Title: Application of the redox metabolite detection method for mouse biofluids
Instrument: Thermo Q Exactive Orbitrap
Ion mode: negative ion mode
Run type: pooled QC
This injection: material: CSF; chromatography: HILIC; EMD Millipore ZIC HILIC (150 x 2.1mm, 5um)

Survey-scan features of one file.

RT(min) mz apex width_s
6.45 298.949 5.2e4 5
6.45 227.213 5.0e4 3
6.45 309.179 4.4e4 6
6.45 178.995 3.7e4 8
6.45 169.128 3.3e4 29
6.45 137.028 3.1e4 45
6.45 163.116 3.0e4 17
6.45 209.034 2.5e4 6
6.45 297.248 2.4e4 14
6.46 306.990 1.9e5 3
6.46 426.944 5.2e4 3
6.46 416.954 4.0e4 3
6.46 258.989 4.0e4 3
6.47 339.206 2.1e5 18
6.47 297.158 1.0e5 15
6.47 175.028 8.4e4 14
6.47 161.013 7.2e4 29
6.47 90.973 6.1e4 14
6.47 250.149 5.8e4 15
6.47 127.080 4.3e4 45
6.47 347.031 4.0e4 12
6.47 133.948 3.8e4 45
6.47 185.085 3.6e4 14
6.47 116.083 3.4e4 33
6.47 187.101 3.4e4 15
6.47 183.106 3.2e4 14
6.47 277.149 2.6e4 14
6.47 170.085 2.2e4 12
6.47 166.000 2.2e4 17
6.50 95.982 1.5e5 14
6.50 205.163 8.5e4 14
6.50 116.963 4.8e4 45
6.50 294.909 4.7e4 15
6.50 141.096 4.4e4 45
6.50 166.044 3.6e4 17
6.50 170.031 3.6e4 17
6.50 239.205 2.9e4 15
6.50 173.960 2.3e4 8
6.52 157.091 8.9e4 44
6.52 152.985 3.3e4 30
6.52 102.022 3.0e4 24
6.52 249.174 2.9e4 8
6.52 166.025 2.8e4 14
6.52 167.041 2.7e4 14
6.52 131.075 2.7e4 38
6.52 124.044 2.3e4 27
6.52 270.256 2.3e4 15
6.54 241.221 2.1e5 15
6.55 147.032 2.9e5 14
6.55 128.038 1.7e5 20
6.55 99.011 1.5e5 17
6.55 85.032 1.3e5 24
6.55 93.037 1.2e5 29
6.55 75.011 1.2e5 23
6.55 73.031 1.0e5 17
6.55 74.993 7.5e4 38
6.55 198.958 7.5e4 15
6.55 133.091 7.4e4 45
6.55 134.051 6.5e4 45
6.55 320.901 6.3e4 15
6.55 182.967 6.2e4 14
6.55 123.905 6.2e4 44
6.55 295.890 5.1e4 12
6.55 459.334 4.9e4 15
6.55 136.044 4.2e4 45
6.55 109.043 4.2e4 51
6.55 111.022 3.9e4 94
6.55 93.021 3.8e4 24
6.55 227.212 3.2e4 4
6.55 169.101 3.2e4 14
6.55 116.932 3.2e4 44
6.55 312.919 3.1e4 8
6.55 117.058 3.0e4 86
6.55 269.217 2.7e4 15
6.55 288.923 2.7e4 6
6.55 105.992 2.7e4 18
6.55 199.101 2.7e4 15
6.55 221.186 2.7e4 3
6.55 280.908 2.7e4 14
6.55 199.986 2.5e4 15
6.55 199.137 2.5e4 12
6.55 225.154 2.4e4 5
6.55 180.992 2.3e4 9
6.55 77.971 2.3e4 6
6.55 212.079 2.2e4 15
6.57 172.961 2.1e5 14
6.57 169.995 2.0e5 6
6.57 166.057 1.9e5 17
6.57 86.001 1.7e5 15
6.57 95.982 1.7e5 9
6.57 416.956 1.6e5 3
6.57 188.943 1.4e5 14
6.57 138.022 1.2e5 20
6.57 237.128 1.2e5 15
6.57 96.980 1.1e5 32
6.57 260.998 8.5e4 3
6.57 87.011 8.3e4 29
6.57 309.180 6.3e4 3
6.57 364.998 6.2e4 3
6.57 363.001 6.1e4 5
